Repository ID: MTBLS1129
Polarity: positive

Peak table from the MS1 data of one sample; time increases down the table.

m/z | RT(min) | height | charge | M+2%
614.349 | 3.00 | 1.5e4 | 1 | -
375.173 | 3.00 | 1.2e4 | - | -
440.742 | 3.00 | 1.1e4 | - | -
478.205 | 3.00 | 6.4e3 | 2 | -
711.863 | 3.00 | 3.7e3 | 2 | -
654.865 | 3.00 | 2.7e4 | 2 | -
436.915 | 3.00 | 2.3e4 | 3 | -
664.662 | 3.00 | 1.5e4 | 3 | -
436.752 | 3.00 | 1.4e4 | 1 | -
449.564 | 3.00 | 7.4e3 | 3 | -
432.477 | 3.00 | 5.6e3 | - | -
183.185 | 3.00 | 3.9e3 | - | -
508.487 | 3.00 | 3.8e3 | - | -
508.238 | 3.00 | 3.6e3 | - | -
432.224 | 3.01 | 6.5e3 | - | -
576.802 | 3.01 | 6.1e3 | 2 | -
198.941 | 3.02 | 1.4e4 | - | -
194.154 | 3.02 | 1.0e4 | - | -
280.098 | 3.02 | 6.7e3 | - | -
120.081 | 3.02 | 6.1e3 | - | -
541.285 | 3.02 | 2.0e4 | 2 | -
352.835 | 3.02 | 1.7e4 | 3 | -
765.384 | 3.02 | 1.4e4 | 2 | -
333.829 | 3.02 | 7.5e3 | 3 | -
272.933 | 3.02 | 7.1e3 | - | -
528.748 | 3.02 | 6.7e3 | 2 | -
239.969 | 3.02 | 5.7e3 | - | -
523.240 | 3.02 | 4.7e3 | 3 | -
456.675 | 3.03 | 2.1e4 | 2 | -
874.392 | 3.03 | 2.1e4 | 1 | 14
437.702 | 3.03 | 1.1e4 | 2 | -
813.484 | 3.03 | 4.4e3 | - | -
756.409 | 3.03 | 4.0e3 | 1 | -
508.292 | 3.03 | 1.1e4 | 2 | -
608.384 | 3.03 | 1.0e4 | 1 | -
613.336 | 3.03 | 6.4e3 | - | -
830.417 | 3.04 | 2.6e4 | 2 | -
566.599 | 3.04 | 2.1e4 | 3 | -
425.202 | 3.04 | 1.6e4 | 2 | -
425.451 | 3.04 | 1.6e4 | - | -
304.787 | 3.04 | 8.7e3 | - | -
547.947 | 3.04 | 7.2e3 | 3 | -
849.390 | 3.04 | 4.8e3 | 2 | -
561.275 | 3.04 | 3.9e3 | 3 | -
274.137 | 3.04 | 1.2e4 | - | -
579.246 | 3.04 | 4.5e3 | 3 | -
199.188 | 3.04 | 4.0e3 | - | -
665.349 | 3.05 | 2.0e4 | 1 | 8
352.153 | 3.05 | 8.1e3 | 2 | -
236.999 | 3.05 | 3.9e3 | - | -
527.761 | 3.05 | 9.8e3 | 2 | -
498.502 | 3.05 | 7.2e3 | 2 | -
397.227 | 3.06 | 2.7e4 | 2 | -
779.894 | 3.06 | 1.5e4 | 2 | -
532.917 | 3.06 | 1.1e4 | 3 | -
400.191 | 3.06 | 9.1e3 | - | -
399.940 | 3.06 | 7.6e3 | 2 | -
498.249 | 3.06 | 7.5e3 | 2 | -
772.918 | 3.06 | 4.2e3 | 2 | -
748.446 | 3.06 | 1.3e4 | 1 | -
539.790 | 3.06 | 6.3e3 | 2 | -
524.937 | 3.06 | 5.6e3 | 3 | -
540.039 | 3.07 | 7.8e3 | - | -
416.201 | 3.07 | 6.1e3 | 2 | -
615.331 | 3.07 | 5.4e3 | - | -
659.338 | 3.07 | 3.6e3 | - | -
380.153 | 3.08 | 7.2e3 | 2 | -
609.806 | 3.08 | 6.8e3 | - | -
627.648 | 3.08 | 6.4e3 | 3 | -
475.231 | 3.08 | 5.1e3 | - | -
558.608 | 3.08 | 4.5e3 | 3 | -
588.866 | 3.08 | 4.5e3 | 2 | -
609.560 | 3.08 | 4.5e3 | 2 | -
327.146 | 3.08 | 4.2e3 | - | -
817.936 | 3.08 | 3.8e3 | 2 | -
499.208 | 3.08 | 3.6e3 | - | -
505.768 | 3.08 | 3.0e4 | 2 | -
475.560 | 3.08 | 2.8e4 | 3 | -
740.317 | 3.08 | 2.4e4 | 2 | -
481.459 | 3.08 | 2.3e4 | 3 | -
598.778 | 3.08 | 1.9e4 | 2 | -
536.249 | 3.08 | 1.8e4 | 3 | -
506.532 | 3.08 | 1.4e4 | 3 | -
732.337 | 3.08 | 1.4e4 | 2 | -
792.435 | 3.08 | 1.3e4 | 2 | -
488.557 | 3.08 | 1.0e4 | 3 | -
759.291 | 3.08 | 8.8e3 | 2 | -
444.859 | 3.08 | 7.5e3 | 3 | -
442.208 | 3.08 | 7.4e3 | 3 | -
627.641 | 3.08 | 6.4e3 | - | -
751.308 | 3.08 | 6.4e3 | 2 | -
380.402 | 3.08 | 6.1e3 | - | -
733.328 | 3.08 | 6.0e3 | - | -
371.419 | 3.08 | 6.0e3 | - | -
607.292 | 3.08 | 5.7e3 | 2 | -
366.921 | 3.08 | 5.4e3 | - | -
501.207 | 3.08 | 5.1e3 | 3 | -
366.675 | 3.08 | 5.1e3 | - | -
484.245 | 3.08 | 4.4e3 | - | -
350.162 | 3.08 | 4.2e3 | - | -
367.170 | 3.08 | 3.8e3 | - | -
496.587 | 3.08 | 3.6e3 | 3 | -
556.989 | 3.09 | 9.3e3 | 3 | -
491.257 | 3.09 | 6.9e3 | 3 | -
406.210 | 3.09 | 3.7e3 | - | -
792.429 | 3.09 | 1.5e4 | 2 | -
541.278 | 3.09 | 8.0e3 | 3 | -
528.625 | 3.09 | 5.9e3 | 3 | -
491.935 | 3.09 | 5.1e3 | 3 | -
541.785 | 3.10 | 7.8e3 | 2 | -
558.327 | 3.10 | 5.6e3 | 2 | -
728.414 | 3.10 | 5.3e3 | - | -
411.171 | 3.10 | 2.9e4 | 1 | 35
433.151 | 3.10 | 7.2e3 | 1 | -
423.571 | 3.10 | 4.7e3 | - | -
406.866 | 3.11 | 1.3e4 | 3 | -
609.796 | 3.11 | 8.1e3 | 2 | -
548.757 | 3.11 | 5.5e3 | 2 | -
472.606 | 3.11 | 4.4e3 | - | -
442.756 | 3.11 | 4.1e3 | 2 | -
726.832 | 3.11 | 4.1e3 | 1 | -
602.313 | 3.11 | 4.0e3 | 2 | -
663.971 | 3.11 | 8.2e3 | 3 | -
548.050 | 3.11 | 5.9e3 | - | -
976.474 | 3.11 | 5.4e3 | 2 | -
547.801 | 3.11 | 4.5e3 | 2 | -
432.743 | 3.11 | 3.6e3 | - | -
243.206 | 3.12 | 1.0e4 | - | -
498.230 | 3.12 | 8.6e3 | 2 | -
498.482 | 3.12 | 8.1e3 | - | -
451.222 | 3.12 | 3.9e3 | - | -
481.750 | 3.12 | 2.2e4 | 2 | -
962.491 | 3.12 | 1.6e4 | 1 | -
984.476 | 3.12 | 1.5e4 | 1 | -
471.152 | 3.12 | 1.5e4 | 3 | -
500.725 | 3.12 | 1.2e4 | 2 | -
461.756 | 3.12 | 1.2e4 | 2 | -
793.440 | 3.12 | 1.1e4 | - | -
321.500 | 3.12 | 8.6e3 | 3 | -
503.733 | 3.12 | 7.5e3 | 2 | -
978.460 | 3.12 | 6.0e3 | 1 | -
489.323 | 3.12 | 5.7e3 | - | -
245.372 | 3.12 | 5.7e3 | - | -
446.260 | 3.12 | 4.6e3 | - | -
556.325 | 3.12 | 3.8e3 | 3 | -
308.175 | 3.12 | 3.6e3 | 3 | -
540.206 | 3.12 | 3.6e3 | 2 | -
416.199 | 3.12 | 3.5e3 | - | -
492.739 | 3.13 | 4.4e3 | 2 | -
497.719 | 3.13 | 3.8e3 | - | -
521.284 | 3.13 | 1.9e4 | 2 | -
446.761 | 3.13 | 1.1e4 | 2 | -
912.504 | 3.13 | 4.3e3 | 1 | -
475.732 | 3.13 | 4.2e3 | - | -
273.166 | 3.14 | 1.0e4 | 1 | -
361.708 | 3.14 | 9.4e3 | 2 | -
696.436 | 3.14 | 4.0e3 | - | -
273.169 | 3.14 | 1.1e4 | 1 | -
455.246 | 3.14 | 4.7e3 | - | -
742.433 | 3.15 | 2.0e4 | - | -
713.686 | 3.15 | 9.3e3 | 3 | -
535.590 | 3.15 | 6.2e3 | 3 | -
720.449 | 3.15 | 1.4e4 | 1 | -
229.142 | 3.15 | 1.0e4 | 1 | -
526.335 | 3.15 | 3.8e3 | - | -
239.088 | 3.16 | 2.3e4 | 1 | -
736.443 | 3.16 | 1.0e4 | 1 | -
758.424 | 3.16 | 9.3e3 | - | -
217.107 | 3.16 | 7.6e3 | - | -
600.002 | 3.16 | 7.6e3 | 3 | -
260.185 | 3.16 | 7.1e3 | - | -
450.502 | 3.16 | 5.0e3 | - | -
450.255 | 3.16 | 4.8e3 | 2 | -
750.449 | 3.16 | 3.7e3 | - | -
273.955 | 3.16 | 4.1e3 | - | -
599.487 | 3.16 | 3.6e3 | - | -
394.195 | 3.17 | 1.5e4 | 1 | -
728.413 | 3.17 | 7.6e3 | - | -
592.365 | 3.17 | 6.1e3 | - | -
527.947 | 3.17 | 7.4e3 | 3 | -
436.694 | 3.18 | 1.1e4 | 2 | -
853.403 | 3.18 | 9.5e3 | 2 | -
436.944 | 3.18 | 9.4e3 | - | -
581.921 | 3.18 | 9.1e3 | 3 | -
619.283 | 3.18 | 6.6e3 | 2 | -
241.105 | 3.18 | 6.4e3 | - | -
638.258 | 3.18 | 6.4e3 | 2 | -
425.841 | 3.18 | 4.8e3 | 3 | -
630.273 | 3.18 | 3.9e3 | - | -
505.295 | 3.19 | 8.3e3 | 3 | -
544.285 | 3.19 | 3.7e3 | - | -
685.327 | 3.19 | 6.5e3 | 2 | -
522.306 | 3.19 | 4.1e3 | - | -
720.842 | 3.20 | 2.1e4 | 2 | -
493.546 | 3.20 | 7.5e3 | 3 | -
608.625 | 3.20 | 5.9e3 | 3 | -
574.313 | 3.20 | 5.8e3 | - | -
912.428 | 3.20 | 4.9e3 | 2 | -
574.061 | 3.20 | 4.5e3 | 2 | -
581.320 | 3.20 | 4.2e3 | - | -
626.860 | 3.21 | 1.4e4 | 2 | -
236.999 | 3.21 | 4.0e3 | - | -
503.784 | 3.21 | 1.4e4 | - | -
503.536 | 3.21 | 1.3e4 | 2 | -
671.045 | 3.21 | 5.4e3 | 3 | -
504.493 | 3.21 | 3.6e3 | - | -
430.242 | 3.22 | 1.8e4 | 1 | -
548.790 | 3.22 | 3.9e3 | 2 | -
504.290 | 3.22 | 3.7e3 | - | -
588.522 | 3.22 | 3.5e3 | - | -
588.722 | 3.22 | 6.0e3 | - | -
735.648 | 3.22 | 5.5e3 | 2 | -
619.343 | 3.22 | 4.0e3 | - | -
742.432 | 3.23 | 2.0e4 | 1 | -
720.449 | 3.23 | 1.6e4 | 1 | -
526.335 | 3.23 | 5.1e3 | - | -
735.900 | 3.23 | 4.6e3 | - | -
423.171 | 3.23 | 2.2e4 | 1 | 35
560.971 | 3.23 | 1.5e4 | 3 | -
778.420 | 3.23 | 1.4e4 | 1 | -
840.950 | 3.23 | 4.0e3 | 2 | -
738.902 | 3.23 | 3.6e3 | 2 | -
431.708 | 3.24 | 3.2e4 | 2 | -
734.466 | 3.24 | 2.9e4 | 1 | -
764.437 | 3.24 | 1.6e4 | - | -
756.446 | 3.24 | 1.3e4 | 1 | -
689.902 | 3.24 | 1.2e4 | 2 | -
620.653 | 3.24 | 1.0e4 | 3 | -
272.936 | 3.24 | 6.4e3 | - | -
540.350 | 3.24 | 5.7e3 | - | -
716.451 | 3.24 | 4.4e3 | - | -
709.870 | 3.24 | 3.9e3 | 1 | -
441.839 | 3.24 | 3.8e3 | 3 | -
475.228 | 3.24 | 3.6e3 | 1 | -
576.069 | 3.24 | 3.6e3 | 2 | -
510.305 | 3.24 | 4.0e3 | 1 | -
645.593 | 3.25 | 2.1e4 | - | -
645.343 | 3.25 | 1.5e4 | 2 | -
671.843 | 3.25 | 1.4e4 | 2 | -
533.792 | 3.25 | 1.1e4 | 1 | -
728.419 | 3.25 | 8.0e3 | - | -
626.835 | 3.25 | 7.6e3 | 2 | -
626.585 | 3.25 | 5.5e3 | 2 | -
610.597 | 3.25 | 4.9e3 | 2 | -
524.271 | 3.25 | 3.9e3 | - | -
524.466 | 3.25 | 3.6e3 | - | -
646.094 | 3.25 | 7.6e3 | - | -
860.122 | 3.25 | 7.3e3 | 3 | -
655.081 | 3.25 | 6.7e3 | - | -
610.602 | 3.25 | 4.9e3 | 2 | -
654.832 | 3.25 | 4.8e3 | 2 | -
563.808 | 3.26 | 5.8e3 | 2 | -
652.310 | 3.26 | 4.6e3 | 2 | -
422.559 | 3.26 | 3.7e3 | 3 | -
427.885 | 3.26 | 2.3e4 | 3 | -
633.341 | 3.26 | 2.0e4 | 2 | -
259.203 | 3.26 | 1.5e4 | 1 | -
660.296 | 3.26 | 4.5e3 | 2 | -
440.533 | 3.26 | 4.3e3 | - | -
641.322 | 3.27 | 1.9e4 | 2 | -
718.695 | 3.27 | 8.6e3 | - | -
203.063 | 3.27 | 7.0e3 | 1 | -
548.262 | 3.27 | 3.8e3 | 2 | -
718.027 | 3.27 | 1.0e4 | 1 | -
666.346 | 3.27 | 6.5e3 | 2 | -
567.296 | 3.27 | 4.4e3 | 2 | -
548.512 | 3.27 | 3.6e3 | - | -
591.526 | 3.28 | 4.6e3 | - | -
739.157 | 3.28 | 3.7e3 | 2 | -
591.724 | 3.28 | 3.8e3 | - | -
641.809 | 3.29 | 9.7e3 | 1 | -
440.859 | 3.29 | 5.0e3 | 3 | -
560.341 | 3.30 | 2.6e4 | 1 | -
677.330 | 3.30 | 2.5e4 | 2 | -
758.708 | 3.30 | 2.3e4 | - | -
736.720 | 3.30 | 2.0e4 | 1 | -
464.535 | 3.30 | 8.2e3 | 3 | -
381.226 | 3.30 | 4.8e3 | - | -
696.300 | 3.30 | 3.6e3 | - | -
524.321 | 3.30 | 3.2e4 | 1 | 25
774.400 | 3.30 | 2.4e4 | 1 | 15
677.324 | 3.30 | 2.1e4 | 2 | -
299.111 | 3.30 | 1.3e4 | 1 | -
750.743 | 3.30 | 8.8e3 | - | -
387.700 | 3.30 | 6.4e3 | 2 | -
700.425 | 3.30 | 4.5e3 | 1 | -
406.654 | 3.31 | 3.2e4 | 2 | -
425.626 | 3.31 | 8.4e3 | 2 | -
586.235 | 3.31 | 6.4e3 | 2 | -
567.262 | 3.31 | 5.1e3 | 2 | -
528.722 | 3.31 | 4.6e3 | 2 | -
391.158 | 3.31 | 4.6e3 | - | -
557.638 | 3.31 | 4.6e3 | - | -
398.664 | 3.31 | 4.3e3 | 2 | -
643.259 | 3.31 | 4.2e3 | - | -
550.630 | 3.31 | 4.2e3 | 3 | -
645.657 | 3.31 | 4.1e3 | 3 | -
796.330 | 3.31 | 3.7e3 | - | -
742.435 | 3.31 | 2.2e4 | 1 | -
720.449 | 3.31 | 1.8e4 | 1 | -
736.873 | 3.31 | 4.5e3 | - | -
562.356 | 3.31 | 3.8e3 | - | -
906.099 | 3.32 | 6.0e3 | - | -
752.897 | 3.32 | 5.0e3 | - | -
759.073 | 3.32 | 4.1e3 | - | -
185.115 | 3.33 | 1.6e4 | - | -
845.967 | 3.33 | 1.4e4 | - | -
846.067 | 3.33 | 1.3e4 | - | -
857.572 | 3.33 | 1.3e4 | - | -
952.523 | 3.33 | 1.0e4 | - | -
650.979 | 3.33 | 9.1e3 | - | -
766.701 | 3.33 | 9.0e3 | - | -
830.589 | 3.33 | 8.6e3 | - | -
569.811 | 3.33 | 7.3e3 | 2 | -
830.425 | 3.33 | 7.3e3 | - | -
752.143 | 3.33 | 5.7e3 | 2 | -
285.131 | 3.33 | 5.3e3 | - | -
569.309 | 3.33 | 5.2e3 | 1 | -
620.010 | 3.33 | 5.0e3 | 3 | -
247.086 | 3.33 | 4.9e3 | - | -
712.224 | 3.33 | 4.7e3 | - | -
705.224 | 3.33 | 2.0e4 | - | -
779.521 | 3.33 | 1.9e4 | - | -
714.645 | 3.33 | 1.6e4 | - | -
779.704 | 3.33 | 1.6e4 | - | -
857.371 | 3.33 | 1.4e4 | - | -
705.393 | 3.33 | 1.2e4 | - | -
939.847 | 3.33 | 8.5e3 | - | -
651.134 | 3.33 | 7.9e3 | - | -
714.981 | 3.33 | 7.3e3 | - | -
766.933 | 3.33 | 6.0e3 | - | -
952.965 | 3.33 | 5.8e3 | - | -
705.560 | 3.33 | 5.2e3 | - | -
361.139 | 3.33 | 5.1e3 | - | -
659.983 | 3.33 | 5.0e3 | - | -
591.646 | 3.33 | 4.9e3 | 3 | -
996.508 | 3.33 | 4.2e3 | - | -
939.627 | 3.33 | 3.8e3 | - | -
714.731 | 3.34 | 1.6e4 | - | -
846.166 | 3.34 | 1.2e4 | - | -
689.018 | 3.34 | 1.0e4 | 3 | -
714.896 | 3.34 | 9.8e3 | - | -
766.779 | 3.34 | 8.1e3 | - | -
952.411 | 3.34 | 7.4e3 | - | -
659.828 | 3.34 | 7.1e3 | - | -
712.079 | 3.34 | 6.3e3 | - | -
939.742 | 3.34 | 6.3e3 | - | -
239.969 | 3.34 | 5.8e3 | - | -
905.920 | 3.34 | 5.7e3 | - | -
611.976 | 3.34 | 3.7e3 | 3 | -
651.286 | 3.34 | 3.6e3 | - | -
846.465 | 3.34 | 4.0e3 | - | -
953.073 | 3.34 | 3.5e3 | - | -
857.470 | 3.35 | 1.5e4 | - | -
952.632 | 3.35 | 9.9e3 | - | -
602.621 | 3.35 | 7.7e3 | 3 | -
714.480 | 3.35 | 7.2e3 | - | -
940.291 | 3.35 | 4.2e3 | - | -
725.726 | 3.35 | 3.8e3 | 3 | -
664.676 | 3.35 | 3.6e3 | - | -
788.419 | 3.35 | 2.6e4 | 1 | 12
772.726 | 3.35 | 1.8e4 | - | -
538.336 | 3.35 | 1.6e4 | 1 | -
750.961 | 3.35 | 1.6e4 | - | -
592.616 | 3.35 | 8.7e3 | - | -
952.742 | 3.35 | 8.6e3 | - | -
560.793 | 3.35 | 4.7e3 | - | -
722.886 | 3.35 | 4.2e3 | 2 | -
861.359 | 3.35 | 3.7e3 | - | -
756.451 | 3.36 | 2.1e4 | 1 | -
540.352 | 3.36 | 1.6e4 | 1 | -
716.456 | 3.36 | 1.3e4 | 1 | -
240.150 | 3.36 | 1.2e4 | - | -
370.506 | 3.36 | 1.2e4 | 3 | -
678.849 | 3.36 | 9.4e3 | 2 | -
394.707 | 3.36 | 7.5e3 | 2 | -
555.253 | 3.36 | 6.7e3 | 2 | -
952.852 | 3.36 | 6.3e3 | - | -
352.485 | 3.36 | 5.4e3 | 3 | -
940.303 | 3.36 | 4.8e3 | - | -
334.511 | 3.36 | 4.3e3 | 3 | -
616.793 | 3.36 | 4.3e3 | 2 | -
764.476 | 3.36 | 4.0e3 | - | -
509.250 | 3.36 | 3.1e4 | 2 | -
339.835 | 3.36 | 2.8e4 | 3 | -
979.546 | 3.36 | 1.1e4 | 1 | -
501.264 | 3.36 | 9.9e3 | 2 | -
940.182 | 3.36 | 7.5e3 | - | -
528.222 | 3.36 | 6.5e3 | - | -
490.504 | 3.36 | 4.9e3 | - | -
520.238 | 3.36 | 4.4e3 | 2 | -
940.068 | 3.37 | 9.4e3 | - | -
939.957 | 3.37 | 9.0e3 | - | -
239.966 | 3.37 | 6.1e3 | - | -
639.027 | 3.37 | 4.5e3 | 3 | -
692.816 | 3.37 | 8.2e3 | 2 | -
474.864 | 3.37 | 7.6e3 | 3 | -
711.793 | 3.37 | 5.9e3 | 2 | -
704.417 | 3.37 | 4.8e3 | - | -
744.410 | 3.38 | 2.5e4 | 1 | -
